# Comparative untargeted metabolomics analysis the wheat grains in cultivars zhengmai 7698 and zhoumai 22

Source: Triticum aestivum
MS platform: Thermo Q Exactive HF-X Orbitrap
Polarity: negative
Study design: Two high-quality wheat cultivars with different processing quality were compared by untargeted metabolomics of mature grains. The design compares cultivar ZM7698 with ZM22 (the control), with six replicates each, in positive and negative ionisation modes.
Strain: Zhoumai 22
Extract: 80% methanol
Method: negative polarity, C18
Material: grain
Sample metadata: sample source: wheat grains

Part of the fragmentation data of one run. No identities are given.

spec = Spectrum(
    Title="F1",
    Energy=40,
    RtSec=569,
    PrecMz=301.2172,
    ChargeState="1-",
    peak_list=[(301.2173, 100), (213.9243, 36), (257.2275, 17), (164.9284, 9), (240.9922, 7), (59.0130, 7), (213.8987, 6), (203.1823, 5), (280.9846, 4), (136.9323, 4), (78.9588, 3), (112.9856, 3), (197.0046, 3), (163.0039, 2), (56.9818, 2)]
)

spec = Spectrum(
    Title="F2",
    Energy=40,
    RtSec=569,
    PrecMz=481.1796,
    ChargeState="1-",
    peak_list=[(345.2049, 100), (112.9845, 94), (277.2174, 71), (256.2365, 43), (255.2333, 22), (180.9742, 5), (78.9585, 4), (152.9964, 3), (301.0154, 3), (300.9731, 3), (413.1964, 3), (345.1368, 2), (253.2212, 1), (348.0106, 1), (137.1498, 1), (224.0700, 1)]
)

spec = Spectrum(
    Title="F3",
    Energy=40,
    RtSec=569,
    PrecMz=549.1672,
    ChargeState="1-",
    peak_list=[(112.9845, 100), (345.2050, 70), (277.2175, 44), (180.9726, 11), (413.1916, 8), (300.9854, 6), (248.9605, 6), (277.1843, 3), (345.1584, 3), (481.1876, 2), (112.9609, 1), (63.9357, 1)]
)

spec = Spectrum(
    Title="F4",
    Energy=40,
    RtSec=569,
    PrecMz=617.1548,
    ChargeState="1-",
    peak_list=[(112.9843, 100), (345.2059, 65), (300.9764, 47), (277.2209, 31), (301.0184, 17), (180.9740, 14), (248.9625, 13), (297.8246, 9), (50.0131, 8)]
)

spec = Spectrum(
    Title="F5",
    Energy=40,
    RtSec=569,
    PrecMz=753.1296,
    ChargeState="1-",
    peak_list=[(301.0069, 100), (112.9849, 36), (300.9653, 36), (166.0544, 29), (725.4096, 27), (640.8558, 27)]
)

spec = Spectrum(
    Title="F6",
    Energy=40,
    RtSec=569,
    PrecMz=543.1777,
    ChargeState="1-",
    peak_list=[(407.1744, 100), (271.2279, 98), (339.2154, 96), (174.9556, 62), (225.2220, 39), (146.9602, 31), (112.9843, 23), (300.9692, 17), (301.0140, 13), (118.9661, 9), (242.9449, 7), (379.1873, 6), (221.1204, 6), (501.7928, 5), (159.1912, 5), (277.2221, 5), (94.0981, 5), (239.9925, 5), (101.0113, 5), (77.9527, 5), (83.8824, 4), (117.9398, 4)]
)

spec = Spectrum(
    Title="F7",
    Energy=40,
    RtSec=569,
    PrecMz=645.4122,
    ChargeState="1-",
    peak_list=[(345.2056, 100), (277.2179, 91), (577.4255, 46), (216.9340, 43), (216.9605, 35), (301.0030, 20), (497.8426, 11), (300.9709, 11), (630.5108, 10), (589.6443, 9), (165.8571, 9)]
)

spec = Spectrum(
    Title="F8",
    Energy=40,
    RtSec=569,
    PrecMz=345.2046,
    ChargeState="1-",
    peak_list=[(277.2175, 100), (345.2050, 61), (301.0066, 1)]
)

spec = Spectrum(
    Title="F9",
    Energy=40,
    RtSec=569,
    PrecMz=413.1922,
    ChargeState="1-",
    peak_list=[(345.2049, 100), (277.2174, 71), (112.9845, 66), (219.8480, 6), (345.1364, 2), (395.3209, 2), (300.9911, 2), (372.9950, 2), (309.9620, 1)]
)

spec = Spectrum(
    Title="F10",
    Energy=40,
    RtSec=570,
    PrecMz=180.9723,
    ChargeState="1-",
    peak_list=[(112.9845, 100), (101.0231, 2), (71.0126, 2), (89.0233, 2), (59.0126, 2), (68.9951, 2), (112.9616, 1), (166.0280, 1), (161.0031, 1)]
)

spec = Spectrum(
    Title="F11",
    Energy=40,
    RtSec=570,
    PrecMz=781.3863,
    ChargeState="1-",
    peak_list=[(345.2053, 100), (277.2180, 82), (300.9665, 39), (221.7554, 33), (301.0142, 33), (112.9850, 31), (577.4272, 22), (98.0766, 17), (428.3846, 16)]
)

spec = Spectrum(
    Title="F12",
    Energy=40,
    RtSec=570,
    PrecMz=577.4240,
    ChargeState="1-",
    peak_list=[(277.2173, 100), (577.4244, 89), (300.9713, 6), (277.1838, 4), (301.0147, 3), (174.9573, 2), (146.9620, 1), (59.0132, 1)]
)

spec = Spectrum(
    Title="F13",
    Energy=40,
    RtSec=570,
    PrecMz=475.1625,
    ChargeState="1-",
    peak_list=[(407.1751, 100), (271.2280, 76), (339.2157, 56), (225.2219, 33), (174.9553, 28), (146.9602, 26), (300.9717, 11), (118.9663, 9), (301.0157, 6), (279.2361, 6), (359.1579, 6), (160.9769, 5), (112.9852, 5), (152.9968, 4), (78.9582, 4), (277.2230, 4), (379.1843, 3), (251.2396, 3), (175.9557, 2), (357.0727, 2)]
)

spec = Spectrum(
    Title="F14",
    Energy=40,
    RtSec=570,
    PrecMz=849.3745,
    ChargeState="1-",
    peak_list=[(300.9733, 100), (345.2068, 50), (277.2214, 42), (277.1331, 38), (416.0403, 35)]
)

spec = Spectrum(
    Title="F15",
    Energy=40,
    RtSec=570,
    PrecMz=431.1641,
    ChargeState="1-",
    peak_list=[(295.1890, 100), (112.9846, 95), (213.8958, 85), (227.2014, 84), (158.9776, 27), (301.0015, 24), (255.2361, 19), (152.9966, 15), (130.9836, 13), (226.9686, 13), (180.9736, 10), (175.0622, 8), (78.9583, 8), (213.9210, 8), (114.9879, 7), (411.0056, 6), (371.0021, 6), (247.0004, 6), (207.9361, 5), (285.2638, 5), (55.9696, 5), (84.0931, 5)]
)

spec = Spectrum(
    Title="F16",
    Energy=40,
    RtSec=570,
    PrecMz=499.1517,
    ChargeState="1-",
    peak_list=[(112.9845, 100), (295.1891, 53), (227.2016, 42), (301.0054, 20), (158.9790, 15), (180.9745, 10), (363.1819, 8), (130.9832, 5), (114.9890, 5), (294.9567, 5), (226.9671, 4), (107.9839, 4), (60.9112, 3)]
)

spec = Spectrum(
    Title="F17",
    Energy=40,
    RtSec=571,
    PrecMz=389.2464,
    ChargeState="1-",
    peak_list=[(253.2174, 100), (89.0233, 57), (300.9969, 31), (152.9963, 14), (262.9252, 7), (371.3040, 6), (369.0148, 6), (78.9582, 5), (97.9242, 5), (71.0696, 5), (205.8183, 5)]
)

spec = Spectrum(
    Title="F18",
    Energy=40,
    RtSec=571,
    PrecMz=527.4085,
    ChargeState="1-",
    peak_list=[(527.4091, 100), (277.2173, 69), (227.2014, 65), (391.1986, 16), (300.9872, 13), (158.9798, 9), (459.3190, 7), (130.9842, 5), (145.1720, 3), (430.3691, 3), (206.9905, 3), (474.8280, 3)]
)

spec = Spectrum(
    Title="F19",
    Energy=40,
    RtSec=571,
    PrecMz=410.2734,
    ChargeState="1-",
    peak_list=[(410.2739, 100), (148.0429, 28), (215.7847, 28), (304.2689, 10), (362.2755, 8), (301.0042, 6), (318.2857, 6), (152.9964, 4), (78.9583, 3), (147.0749, 2), (382.4426, 2), (217.9343, 2)]
)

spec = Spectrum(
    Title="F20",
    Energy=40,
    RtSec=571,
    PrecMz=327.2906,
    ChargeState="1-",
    peak_list=[(327.2908, 100), (300.9759, 4), (146.9396, 3), (102.9486, 3), (116.9288, 3), (190.9293, 2), (99.9257, 1), (218.9892, 1), (281.2871, 1), (238.9957, 1), (309.2852, 1), (240.9936, 1), (313.1907, 1), (278.9904, 1), (88.0398, 1), (178.8159, 1), (143.9723, 1), (61.9442, 1)]
)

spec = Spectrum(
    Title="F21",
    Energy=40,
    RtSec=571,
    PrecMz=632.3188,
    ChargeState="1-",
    peak_list=[(112.9862, 100), (300.9790, 88), (468.4177, 35), (292.8952, 32)]
)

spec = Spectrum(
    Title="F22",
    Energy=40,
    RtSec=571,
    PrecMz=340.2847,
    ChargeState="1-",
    peak_list=[(272.2314, 100), (226.2256, 39), (102.0549, 19), (296.2952, 10), (301.0013, 7), (271.2287, 7), (225.2222, 5), (272.2003, 4), (272.1839, 3), (254.2518, 3), (184.0167, 2), (224.2115, 1), (84.0447, 1), (254.2246, 1), (226.2018, 1), (322.2792, 1)]
)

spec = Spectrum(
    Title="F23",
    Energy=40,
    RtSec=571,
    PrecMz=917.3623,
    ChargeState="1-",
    peak_list=[(300.9740, 100), (301.0157, 66), (459.2549, 30), (234.1751, 27)]
)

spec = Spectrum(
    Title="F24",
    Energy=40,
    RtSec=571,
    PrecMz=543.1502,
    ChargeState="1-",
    peak_list=[(407.1753, 100), (339.2148, 62), (271.2277, 62), (174.9552, 56), (146.9602, 30), (225.2221, 26), (301.0110, 18), (112.9855, 15), (300.9680, 14), (242.9451, 7), (225.2029, 7), (494.9640, 5), (534.1445, 4), (221.1200, 4), (50.9529, 4)]
)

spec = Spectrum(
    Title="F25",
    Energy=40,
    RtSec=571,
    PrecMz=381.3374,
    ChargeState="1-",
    peak_list=[(381.3376, 100), (335.3320, 33), (335.2876, 1), (301.0091, 1), (333.3204, 1), (363.3333, 1), (300.9673, 1)]
)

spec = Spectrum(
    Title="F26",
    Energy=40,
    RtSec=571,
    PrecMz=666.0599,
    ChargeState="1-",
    peak_list=[(666.0614, 100), (301.0083, 30), (184.0416, 14), (300.9661, 13), (306.3395, 8), (62.9019, 8), (354.9804, 8), (417.7393, 8), (557.1356, 8), (203.2574, 7), (55.9153, 7)]
)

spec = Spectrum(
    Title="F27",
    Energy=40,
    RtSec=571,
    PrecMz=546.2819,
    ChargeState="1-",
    peak_list=[(281.2488, 100), (478.2943, 90), (213.8969, 33), (78.9580, 16), (196.0404, 10), (213.8708, 10), (300.9711, 8), (140.0117, 6), (301.0125, 5), (214.0505, 4), (544.2180, 3), (133.1126, 3), (485.4133, 3)]
)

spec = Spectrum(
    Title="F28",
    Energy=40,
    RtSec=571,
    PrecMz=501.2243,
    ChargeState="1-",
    peak_list=[(152.9949, 100), (433.2366, 62), (78.9578, 44), (300.9803, 16), (171.0062, 6), (104.0837, 4), (96.9691, 3), (199.9232, 3), (214.2163, 3)]
)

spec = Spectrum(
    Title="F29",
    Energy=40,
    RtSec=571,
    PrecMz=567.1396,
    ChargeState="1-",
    peak_list=[(112.9844, 100), (295.1888, 46), (227.2010, 30), (158.9777, 28), (301.0048, 27), (507.3326, 24), (180.9730, 16), (282.2545, 15), (281.2498, 13), (363.1794, 12), (78.9583, 11), (248.9640, 9), (431.1706, 9), (226.9679, 8), (130.9841, 8), (506.3341, 8), (402.3954, 7), (58.9961, 5)]
)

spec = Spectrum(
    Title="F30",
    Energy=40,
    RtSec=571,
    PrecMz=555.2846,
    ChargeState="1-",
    peak_list=[(555.2853, 100), (80.9641, 38), (215.1899, 33), (225.0080, 11), (94.9799, 10), (164.9860, 10), (300.9875, 9), (79.9560, 6), (152.9851, 4), (148.9909, 4), (134.9753, 4), (271.8459, 4), (78.9845, 4), (447.7124, 3), (96.0950, 3), (89.1054, 3), (299.0447, 3), (322.8448, 3), (119.8403, 3), (110.0653, 3), (71.0130, 3), (280.9012, 3), (214.1797, 3), (270.9167, 2)]
)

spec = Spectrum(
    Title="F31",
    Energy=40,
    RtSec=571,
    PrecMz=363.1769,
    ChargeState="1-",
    peak_list=[(158.9778, 100), (295.1897, 65), (227.2016, 62), (130.9827, 48), (112.9844, 46), (226.9663, 40), (300.9944, 27), (114.9887, 19), (322.9956, 9), (302.9895, 8), (295.2220, 6), (61.9875, 5), (61.8965, 4)]
)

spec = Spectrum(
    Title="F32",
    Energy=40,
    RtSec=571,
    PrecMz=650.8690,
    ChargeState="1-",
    peak_list=[(301.0031, 100), (221.7486, 73), (300.9440, 43), (330.2394, 42), (221.7701, 39), (88.9146, 32), (68.0193, 29)]
)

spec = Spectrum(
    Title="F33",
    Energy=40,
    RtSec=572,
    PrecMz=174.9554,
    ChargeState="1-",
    peak_list=[(146.9602, 100), (118.9651, 32), (174.9554, 16), (160.9759, 5), (132.9807, 1)]
)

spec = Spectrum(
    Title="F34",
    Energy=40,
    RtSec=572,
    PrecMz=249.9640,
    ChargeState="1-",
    peak_list=[(113.9879, 100), (112.9845, 91), (221.2016, 19)]
)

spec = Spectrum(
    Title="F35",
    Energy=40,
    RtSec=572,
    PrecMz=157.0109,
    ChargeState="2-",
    peak_list=[(89.0233, 100), (214.7890, 8), (157.0105, 3), (300.9976, 2), (128.9958, 2), (116.9956, 1), (137.0025, 1), (214.8138, 1), (62.4172, 1)]
)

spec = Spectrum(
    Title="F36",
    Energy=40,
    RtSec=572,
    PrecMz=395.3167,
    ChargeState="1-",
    peak_list=[(395.3193, 100), (327.2903, 32), (349.3113, 27), (213.7862, 21), (213.7599, 13), (146.9379, 10), (190.9277, 9), (102.9479, 8), (301.0067, 7), (258.9162, 4), (195.1753, 3), (152.9959, 3), (314.9899, 2), (174.9557, 2), (334.9967, 2), (223.2065, 2), (223.1712, 2), (190.9937, 2)]
)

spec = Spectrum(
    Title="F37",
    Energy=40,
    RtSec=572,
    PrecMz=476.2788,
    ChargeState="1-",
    peak_list=[(476.2796, 100), (78.9579, 84), (279.2326, 45), (408.1787, 39), (214.0365, 31), (272.2355, 21), (340.2245, 18), (214.0742, 18), (171.0079, 18), (152.9969, 17), (300.9830, 13), (221.7624, 13), (174.9569, 11), (226.2276, 10), (280.2393, 8), (146.9610, 7), (214.1082, 7), (213.9655, 6), (213.9954, 6), (226.8843, 6), (220.1934, 5), (187.1241, 5), (176.1644, 5), (53.9491, 5)]
)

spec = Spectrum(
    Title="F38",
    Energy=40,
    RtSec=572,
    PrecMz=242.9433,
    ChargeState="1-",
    peak_list=[(174.9555, 100), (146.9603, 67), (118.9651, 13), (160.9761, 3), (174.9306, 2), (223.0022, 2), (202.9943, 1), (128.9967, 1), (174.9766, 1)]
)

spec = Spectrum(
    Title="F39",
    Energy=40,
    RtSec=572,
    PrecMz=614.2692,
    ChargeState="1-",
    peak_list=[(281.2483, 100), (300.9910, 92), (478.3028, 91), (405.4788, 27), (187.0781, 23), (92.0482, 20), (58.9985, 19)]
)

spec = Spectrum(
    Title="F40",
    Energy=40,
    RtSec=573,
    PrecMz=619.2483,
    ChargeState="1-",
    peak_list=[(301.0013, 100), (255.2335, 61), (483.2725, 55), (246.0293, 14), (134.0935, 13), (300.9600, 13), (482.2203, 11), (93.1131, 10)]
)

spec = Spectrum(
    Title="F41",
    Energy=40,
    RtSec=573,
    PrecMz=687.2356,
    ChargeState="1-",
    peak_list=[(221.7461, 100), (255.2352, 98), (301.0112, 84), (483.2785, 78), (221.7677, 60), (300.9645, 51), (328.9431, 49), (128.0325, 46), (311.3353, 46), (228.1601, 45), (73.9149, 44), (189.0655, 44), (343.7541, 42), (348.2621, 40)]
)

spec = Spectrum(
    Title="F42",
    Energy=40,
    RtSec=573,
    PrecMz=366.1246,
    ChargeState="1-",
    peak_list=[(366.1253, 100), (232.0765, 23), (260.0718, 13), (219.0820, 12), (300.9803, 12), (233.0849, 9), (184.0404, 7), (247.0877, 6), (130.0860, 3), (249.0821, 2), (114.9894, 2), (267.3284, 2), (205.1727, 2)]
)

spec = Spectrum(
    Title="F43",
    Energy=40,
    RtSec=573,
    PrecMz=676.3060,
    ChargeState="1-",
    peak_list=[(300.9912, 100), (112.9853, 37), (357.2238, 22), (549.7587, 21), (93.0474, 20), (174.9224, 17), (205.8974, 17)]
)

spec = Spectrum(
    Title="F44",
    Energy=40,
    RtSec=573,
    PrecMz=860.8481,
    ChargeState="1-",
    peak_list=[(78.9578, 100), (281.2503, 56), (279.2372, 46), (241.0152, 44), (300.9966, 43), (282.2558, 34), (152.9966, 26), (96.9690, 24), (280.2395, 23), (78.9532, 20), (223.0047, 12)]
)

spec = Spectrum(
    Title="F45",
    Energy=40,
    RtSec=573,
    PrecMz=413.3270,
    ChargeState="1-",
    peak_list=[(345.2048, 100), (277.2175, 76), (112.9846, 62), (395.3164, 27), (300.9942, 8), (349.3161, 7), (255.2381, 2), (392.9969, 2), (72.9918, 2)]
)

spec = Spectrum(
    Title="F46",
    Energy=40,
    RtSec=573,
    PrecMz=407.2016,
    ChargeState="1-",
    peak_list=[(271.2285, 100), (339.2139, 72), (160.9760, 47), (225.2233, 41), (118.9663, 31), (339.2956, 27), (359.1585, 27), (146.9616, 18), (277.2211, 15), (329.1462, 15), (221.7472, 14), (379.1837, 14), (361.2780, 13), (152.9955, 12), (90.9712, 12), (300.9729, 11), (285.1034, 10), (361.1763, 10), (390.2930, 9), (78.9586, 8), (331.1608, 7), (250.2186, 7), (367.0083, 7), (221.7709, 7), (127.0503, 7), (253.0815, 6), (136.0655, 6)]
)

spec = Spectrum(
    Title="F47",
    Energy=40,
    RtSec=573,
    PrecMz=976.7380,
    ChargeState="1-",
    peak_list=[(279.2333, 100), (976.7384, 88), (300.9987, 55), (255.2324, 54), (78.9584, 22), (710.4637, 19), (415.4853, 10), (117.8784, 10), (746.1725, 9), (410.7043, 9), (505.0458, 8), (187.0086, 8)]
)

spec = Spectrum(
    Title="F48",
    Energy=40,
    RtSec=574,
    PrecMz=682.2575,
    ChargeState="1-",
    peak_list=[(214.0114, 100), (213.9883, 59), (300.9902, 54), (281.2513, 21), (214.0314, 16), (478.3036, 12), (214.0763, 12), (213.9592, 11), (332.6691, 11), (447.4594, 10), (327.3062, 10), (66.9759, 9), (54.9814, 9), (223.1400, 9), (51.9582, 8)]
)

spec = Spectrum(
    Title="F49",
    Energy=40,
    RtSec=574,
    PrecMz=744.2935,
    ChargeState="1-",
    peak_list=[(281.2487, 100), (255.2370, 36), (301.0122, 31), (300.9688, 27), (112.9853, 20), (710.8130, 17), (583.9088, 9), (474.1862, 9), (165.9165, 8)]
)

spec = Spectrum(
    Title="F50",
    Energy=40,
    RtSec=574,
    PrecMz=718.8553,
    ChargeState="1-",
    peak_list=[(301.0088, 100), (300.9673, 64), (710.6851, 59), (480.3350, 23), (58.9239, 20)]
)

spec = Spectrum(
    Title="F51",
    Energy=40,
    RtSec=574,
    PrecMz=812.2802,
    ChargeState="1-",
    peak_list=[(215.1949, 100), (301.0010, 18), (112.9853, 10), (525.9979, 9), (459.3196, 8), (390.3129, 8), (75.9506, 7)]
)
